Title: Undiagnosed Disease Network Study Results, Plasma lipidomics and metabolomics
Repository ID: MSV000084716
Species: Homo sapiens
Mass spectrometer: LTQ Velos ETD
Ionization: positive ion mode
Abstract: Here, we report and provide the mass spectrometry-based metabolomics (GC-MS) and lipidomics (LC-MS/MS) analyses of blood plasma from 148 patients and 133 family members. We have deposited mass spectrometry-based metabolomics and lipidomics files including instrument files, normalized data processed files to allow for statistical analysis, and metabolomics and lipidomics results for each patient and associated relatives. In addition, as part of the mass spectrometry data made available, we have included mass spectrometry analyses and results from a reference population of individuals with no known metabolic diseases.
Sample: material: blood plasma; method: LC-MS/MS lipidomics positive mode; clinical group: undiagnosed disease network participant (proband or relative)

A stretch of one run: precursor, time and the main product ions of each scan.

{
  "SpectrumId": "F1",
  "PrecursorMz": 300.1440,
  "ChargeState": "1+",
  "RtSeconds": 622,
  "mz_values": [282.0460, 283.1772, 284.0556, 263.2729, 99.9779, 244.3023, 254.2706, 212.1696, 256.0996, 255.1866, 240.1175, 264.1187, 197.0966, 200.8954, 182.9180, 177.0243, 160.1758, 140.9549, 98.1194, 258.1401, 200.0659, 266.9414],
  "intensity_values": [100, 49, 15, 12, 11, 11, 9, 9, 9, 9, 7, 7, 7, 6, 5, 5, 5, 5, 5, 4, 4, 4]
}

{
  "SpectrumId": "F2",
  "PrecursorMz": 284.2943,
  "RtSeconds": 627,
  "mz_values": [284.2929, 266.1087, 267.0686, 242.0832, 224.1339, 176.9755, 199.9385, 178.0820, 179.0766, 265.2111, 199.1229, 249.2874, 95.0298, 198.1361, 221.1039, 126.9649, 239.1482, 132.9815, 256.2077, 163.1066, 134.0234, 253.9460],
  "intensity_values": [100, 98, 31, 25, 20, 20, 12, 12, 11, 11, 9, 9, 9, 7, 6, 6, 5, 5, 5, 4, 4, 4]
}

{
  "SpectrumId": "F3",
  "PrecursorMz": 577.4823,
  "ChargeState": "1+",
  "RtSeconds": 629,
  "mz_values": [559.4716, 577.4774, 541.4617, 95.0854, 109.1011, 391.3574, 125.0962, 523.4510, 405.3724, 123.1168, 293.2477, 97.1011, 171.1020, 279.2314, 135.1171, 137.1323, 121.1011, 265.2165, 307.2639, 149.1328, 161.1326, 133.1013],
  "intensity_values": [100, 55, 39, 30, 25, 21, 20, 19, 19, 18, 17, 17, 15, 15, 14, 12, 12, 11, 10, 10, 9, 9]
}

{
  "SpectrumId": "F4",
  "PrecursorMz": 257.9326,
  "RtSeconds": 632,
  "mz_values": [240.2206, 241.2123, 198.1055, 155.1147, 176.1210, 217.0385, 199.2265, 213.0678, 183.2192, 109.0830, 166.1952, 134.1117, 175.0306, 97.1210, 123.1461, 209.8499, 126.0588, 116.0180, 197.1179, 117.0921, 233.1228, 228.0422],
  "intensity_values": [100, 82, 63, 43, 25, 22, 22, 21, 19, 17, 16, 16, 16, 16, 13, 11, 10, 10, 9, 9, 8, 8]
}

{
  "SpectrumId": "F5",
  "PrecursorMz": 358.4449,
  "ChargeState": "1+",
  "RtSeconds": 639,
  "mz_values": [340.4230, 341.3733, 269.2531, 297.2198, 282.2786, 300.2207, 313.2475, 317.1624, 247.9668, 300.9553, 168.9832, 335.1375, 284.2785, 310.1729, 286.2736, 128.0805, 108.9098, 116.9488, 230.2371, 312.1832, 326.2787, 137.1145],
  "intensity_values": [100, 23, 22, 20, 20, 18, 16, 12, 11, 10, 9, 9, 7, 5, 5, 5, 5, 4, 3, 3, 3, 2]
}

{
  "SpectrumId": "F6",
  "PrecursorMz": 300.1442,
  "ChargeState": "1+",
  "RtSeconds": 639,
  "mz_values": [283.3011, 240.2039, 243.8260, 134.8297, 254.0899, 242.1929, 264.0713, 229.1478, 168.0841, 245.0938, 222.2679, 241.1661, 165.1363, 262.1632, 268.3230, 128.0587, 215.0389, 205.2035, 123.1056, 125.0987, 199.0988, 203.1420],
  "intensity_values": [100, 91, 54, 54, 39, 30, 27, 27, 24, 22, 21, 20, 15, 15, 14, 13, 10, 9, 9, 8, 8, 7]
}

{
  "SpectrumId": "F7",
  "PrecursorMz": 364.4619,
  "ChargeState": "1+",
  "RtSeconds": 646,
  "mz_values": [346.2293, 347.2397, 320.2665, 305.2469, 203.0278, 307.1879, 300.8991, 124.9462, 247.1798, 306.3282, 206.1532, 252.2358, 261.2982, 243.1968, 286.8825, 304.0911, 302.1136, 356.1642, 308.2338, 276.2297, 245.0820, 284.7823],
  "intensity_values": [100, 85, 51, 24, 22, 21, 15, 15, 14, 14, 14, 13, 13, 12, 12, 12, 12, 12, 11, 11, 10, 9]
}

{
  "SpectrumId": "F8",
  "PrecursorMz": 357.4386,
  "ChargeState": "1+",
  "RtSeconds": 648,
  "mz_values": [357.4396, 357.1473, 356.4334, 357.3492, 357.3089, 356.3513, 357.3666],
  "intensity_values": [100, 18, 12, 1, 1, 1, 1]
}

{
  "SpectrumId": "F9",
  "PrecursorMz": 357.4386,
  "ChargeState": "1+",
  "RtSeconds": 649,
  "mz_values": [283.1693, 339.3079, 265.1902, 209.0836, 299.2288, 296.3360, 269.0794, 199.1958, 311.2745, 340.9609, 226.2501, 340.1495, 297.3231, 245.2195, 225.1767, 267.2452, 309.3135, 312.2725, 223.2254, 286.0303, 273.2640, 159.0661],
  "intensity_values": [100, 94, 79, 38, 31, 30, 24, 15, 13, 13, 12, 12, 12, 12, 11, 11, 10, 10, 8, 8, 8, 8]
}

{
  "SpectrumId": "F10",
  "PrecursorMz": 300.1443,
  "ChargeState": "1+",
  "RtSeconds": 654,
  "mz_values": [283.3427, 282.3076, 272.1209, 106.1109, 84.1020, 168.0270, 258.1733, 114.0770, 123.0852, 223.1563, 173.1824, 116.1509, 154.9639, 162.1457, 245.0600],
  "intensity_values": [100, 58, 42, 20, 11, 10, 9, 8, 5, 5, 4, 4, 3, 3, 2]
}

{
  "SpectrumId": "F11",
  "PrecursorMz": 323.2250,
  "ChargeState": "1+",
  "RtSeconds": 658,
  "mz_values": [305.1589, 263.1742, 281.1299, 277.0266, 262.1982, 209.0485, 265.1182, 306.0884, 287.2268, 97.0835, 235.1530, 249.2065, 279.1697, 261.1776, 95.0870, 191.0492, 123.0507, 217.2502, 314.1139, 295.2348, 304.1342, 245.1339],
  "intensity_values": [100, 36, 19, 15, 13, 11, 11, 10, 9, 8, 8, 8, 7, 7, 6, 6, 6, 6, 6, 6, 6, 6]
}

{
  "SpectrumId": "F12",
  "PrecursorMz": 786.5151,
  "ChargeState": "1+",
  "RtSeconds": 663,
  "mz_values": [705.4510, 701.3921, 768.5554, 184.0158, 702.2891, 501.8578, 769.6010, 726.4750, 481.2207, 728.4798, 730.3346, 767.6285, 568.3294, 729.3513, 688.3823, 500.8806, 744.4437, 725.3939, 750.6578, 350.1887, 727.4868, 760.0143],
  "intensity_values": [100, 77, 74, 68, 65, 47, 46, 45, 45, 43, 43, 43, 43, 28, 28, 26, 24, 24, 20, 18, 18, 17]
}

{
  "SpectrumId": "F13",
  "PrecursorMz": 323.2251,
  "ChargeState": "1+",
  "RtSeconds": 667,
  "mz_values": [305.2454, 281.1714, 263.2522, 265.2184, 291.2002, 306.3254, 249.1920, 287.3493, 207.1767, 276.9729, 282.0297, 209.0872, 181.2209, 240.9558, 262.3214, 261.1868, 304.3037, 179.1123, 278.9843, 109.0063, 150.9954, 251.0769],
  "intensity_values": [100, 19, 14, 12, 10, 9, 9, 8, 8, 8, 7, 6, 6, 6, 5, 5, 5, 5, 4, 4, 4, 4]
}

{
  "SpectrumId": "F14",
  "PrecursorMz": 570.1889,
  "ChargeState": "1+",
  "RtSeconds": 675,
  "mz_values": [553.4047, 521.0379, 371.1293, 552.4658, 477.2856, 478.3132, 373.1596, 551.3551, 476.3365, 507.1854, 509.8603, 227.1904, 512.1528, 311.3109, 485.0227, 561.9456, 372.2193, 519.7151, 315.2440, 356.9780, 317.3053, 358.4145],
  "intensity_values": [100, 96, 52, 36, 30, 27, 27, 17, 16, 16, 12, 11, 10, 9, 7, 7, 6, 5, 5, 5, 5, 5]
}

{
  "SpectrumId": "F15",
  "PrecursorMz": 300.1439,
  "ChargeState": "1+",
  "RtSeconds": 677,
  "mz_values": [283.2396, 282.2092, 280.1423, 254.1969, 264.1857, 156.1227, 241.0417, 245.1670, 281.2678, 266.3281, 226.1665, 265.1848, 133.0600, 231.0652, 271.1588, 205.2196, 179.1851, 225.2418, 170.1455, 244.2023, 229.0294, 232.1827],
  "intensity_values": [100, 67, 28, 26, 14, 11, 10, 10, 9, 9, 7, 7, 6, 6, 6, 5, 5, 5, 5, 4, 4, 3]
}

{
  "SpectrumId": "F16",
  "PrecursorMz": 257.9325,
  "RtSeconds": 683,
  "mz_values": [241.0776, 240.1518, 198.0618, 196.0396, 215.9041, 197.1215, 222.9861, 130.0297, 109.0681, 214.1653, 187.1734, 222.2223, 216.9821, 213.0379, 111.0394, 127.0199, 212.0967, 183.1314, 151.0148, 221.2527, 242.0909, 133.0844],
  "intensity_values": [100, 41, 26, 22, 22, 21, 19, 16, 15, 15, 14, 14, 11, 10, 9, 9, 9, 8, 8, 7, 7, 7]
}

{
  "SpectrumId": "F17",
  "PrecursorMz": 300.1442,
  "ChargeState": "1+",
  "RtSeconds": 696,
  "mz_values": [283.2057, 282.0913, 281.0588, 254.2207, 258.0739, 215.1546, 242.1447, 228.2881, 68.0136, 152.1015, 243.1628, 252.0175, 145.0128, 99.0952, 259.0639, 199.2143, 110.9941, 97.0624, 95.1243, 205.9062, 239.7670, 100.9908],
  "intensity_values": [100, 56, 16, 16, 16, 12, 11, 11, 10, 8, 8, 7, 6, 6, 6, 3, 3, 3, 3, 3, 2, 2]
}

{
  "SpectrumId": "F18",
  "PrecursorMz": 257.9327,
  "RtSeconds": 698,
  "mz_values": [240.2697, 241.2019, 222.2006, 185.9362, 204.1047, 198.0800, 216.0685, 155.1578, 197.1185, 111.0713, 215.2063, 147.0153, 202.2271, 193.0257, 117.1568, 109.0643, 196.1728, 99.0688, 230.1121, 176.2224, 213.0898, 163.0238],
  "intensity_values": [100, 47, 37, 22, 21, 17, 13, 9, 7, 7, 7, 6, 6, 5, 4, 4, 3, 3, 3, 3, 3, 3]
}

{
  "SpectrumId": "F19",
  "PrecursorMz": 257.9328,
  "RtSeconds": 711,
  "mz_values": [240.1488, 216.2419, 222.1766, 215.1576, 59.0589, 239.2136, 198.0487, 191.1920, 217.0980, 137.1723, 212.8931, 201.1891, 214.0918, 131.1132, 229.2832, 127.0778, 104.1349, 188.1680, 244.0799, 199.0985, 142.1864, 158.1313],
  "intensity_values": [100, 79, 64, 49, 46, 45, 41, 32, 31, 31, 30, 29, 29, 22, 20, 17, 17, 16, 14, 14, 13, 12]
}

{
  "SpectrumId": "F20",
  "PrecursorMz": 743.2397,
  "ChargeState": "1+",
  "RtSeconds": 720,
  "mz_values": [725.5442, 683.5140, 184.0602, 658.3680, 581.4554, 685.2668, 623.4455, 724.5062, 645.4759, 603.5152, 684.4872, 402.1169, 621.6988, 682.6893, 699.5078, 736.7646, 625.5502, 686.3845, 516.1419, 717.6337, 726.5112, 722.1680],
  "intensity_values": [100, 49, 42, 38, 36, 35, 28, 26, 23, 20, 16, 16, 16, 15, 15, 14, 13, 12, 12, 12, 11, 11]
}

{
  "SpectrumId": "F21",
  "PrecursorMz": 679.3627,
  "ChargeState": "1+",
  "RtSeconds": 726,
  "mz_values": [662.4839, 661.3810, 619.4467, 621.3986, 623.2892, 543.1046, 618.1379, 620.5383, 535.1664, 594.5168, 616.2998, 567.3796, 659.1771, 184.0825, 649.8587, 669.9907, 622.0817, 651.1291, 543.8801, 605.1101, 555.4559, 488.7038],
  "intensity_values": [100, 88, 63, 27, 21, 14, 11, 10, 9, 7, 7, 6, 6, 6, 6, 6, 6, 5, 5, 5, 5, 4]
}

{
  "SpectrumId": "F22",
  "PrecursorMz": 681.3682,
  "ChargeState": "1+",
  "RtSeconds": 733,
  "mz_values": [622.3642, 621.3448, 500.4422, 501.4235, 262.2701, 518.6197, 489.7628, 639.2572, 502.5364, 595.8030, 547.0676, 673.0512, 443.7216, 263.2193, 377.7820, 223.0823, 579.9266, 381.2194, 566.4047, 643.0165, 519.5226, 355.7766],
  "intensity_values": [100, 35, 21, 19, 18, 10, 7, 6, 6, 5, 5, 4, 4, 3, 3, 3, 3, 3, 2, 2, 2, 2]
}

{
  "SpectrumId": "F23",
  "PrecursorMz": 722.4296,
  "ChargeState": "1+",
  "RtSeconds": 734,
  "mz_values": [705.4294, 621.3852, 659.2348, 471.0331, 704.3415, 637.0399, 661.4052, 676.6763, 660.3529, 183.9966, 603.2505, 572.1500, 617.3594, 713.8818, 561.3904, 678.0101, 540.5332, 549.8315, 511.3424, 624.4163, 679.1167, 534.2141],
  "intensity_values": [100, 35, 34, 28, 27, 25, 24, 15, 14, 12, 10, 10, 9, 8, 8, 7, 6, 6, 6, 5, 5, 5]
}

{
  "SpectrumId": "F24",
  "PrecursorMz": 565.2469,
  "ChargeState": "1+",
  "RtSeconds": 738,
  "mz_values": [509.1069, 335.1058, 271.2359, 453.0746, 279.1486, 241.2443, 215.0662],
  "intensity_values": [100, 17, 10, 7, 7, 4, 4]
}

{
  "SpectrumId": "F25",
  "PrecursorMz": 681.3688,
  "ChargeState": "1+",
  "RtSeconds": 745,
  "mz_values": [500.3874, 262.1546, 501.4133, 518.3893, 663.6180, 263.1902, 621.3586, 622.3110, 519.4261, 672.9454, 502.4551, 664.4323, 503.5356, 620.6580, 488.4524, 546.8417, 618.4681, 596.2371, 623.2261, 550.8804, 595.5719, 637.0956],
  "intensity_values": [100, 85, 37, 32, 22, 20, 19, 16, 15, 12, 9, 8, 7, 6, 5, 5, 5, 4, 4, 4, 4, 4]
}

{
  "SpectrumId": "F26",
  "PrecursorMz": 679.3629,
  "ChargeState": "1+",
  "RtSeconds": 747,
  "mz_values": [661.4666, 662.4801, 619.3043, 291.1958, 549.4998, 649.3605, 459.6704, 594.0922, 623.4700, 559.3659, 457.4077, 574.5128, 571.3600, 547.1388, 383.0843, 653.2316, 359.0452, 654.2446, 513.1951, 367.3976, 543.1579, 620.7780],
  "intensity_values": [100, 99, 81, 36, 24, 24, 21, 20, 18, 17, 16, 16, 15, 13, 13, 13, 12, 11, 10, 10, 10, 9]
}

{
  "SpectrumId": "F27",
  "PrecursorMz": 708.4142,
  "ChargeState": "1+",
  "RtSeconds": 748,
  "mz_values": [621.1943, 623.3643, 691.3184, 690.4171, 650.3467, 622.4870, 645.0021, 689.4639, 648.1782, 645.8687, 427.8289, 632.7396, 572.7028, 492.0784, 663.5242, 547.5253, 578.2843, 615.9964, 548.9248, 538.3884, 627.3804, 534.2870],
  "intensity_values": [100, 90, 45, 37, 25, 21, 18, 17, 14, 12, 10, 10, 8, 8, 8, 7, 7, 7, 7, 6, 6, 6]
}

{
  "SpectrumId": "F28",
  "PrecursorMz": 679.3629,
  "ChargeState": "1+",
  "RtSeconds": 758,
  "mz_values": [662.4523, 661.4846, 621.3201, 619.1963, 633.5854, 443.5219, 505.2756, 357.1807, 605.4682, 334.1324, 191.0423, 481.2763, 668.9434, 573.3842, 401.4695, 581.4697, 506.3732, 184.9123, 507.4768, 291.2808, 617.0701, 627.5146],
  "intensity_values": [100, 45, 31, 30, 12, 11, 11, 9, 8, 7, 6, 6, 6, 5, 5, 5, 5, 5, 5, 5, 5, 5]
}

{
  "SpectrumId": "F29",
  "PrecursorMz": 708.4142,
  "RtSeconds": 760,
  "mz_values": [622.8244, 623.4752, 621.3215, 691.5272, 648.6454, 690.5560, 689.8111, 699.3521, 647.6861, 359.2788, 663.6232, 616.4120, 664.7828, 677.8529, 650.8814, 383.1931, 437.2284, 556.6064, 652.2071, 343.2640, 671.4214, 531.6058],
  "intensity_values": [100, 95, 84, 81, 52, 46, 44, 41, 32, 27, 27, 26, 24, 23, 22, 20, 18, 17, 17, 15, 14, 14]
}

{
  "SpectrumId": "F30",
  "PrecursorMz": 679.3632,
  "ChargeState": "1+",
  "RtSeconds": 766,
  "mz_values": [662.3772, 661.4037, 619.4180, 594.0496, 620.6554, 621.4130, 616.1380, 543.1424, 551.0481, 536.2310, 623.3693, 605.4509, 184.0927, 503.5070, 573.2325, 505.3675, 336.1310, 373.9363, 221.1546, 411.8771, 521.4219, 563.4793],
  "intensity_values": [100, 30, 26, 15, 14, 14, 11, 8, 7, 6, 6, 6, 5, 5, 5, 5, 4, 4, 4, 4, 4, 4]
}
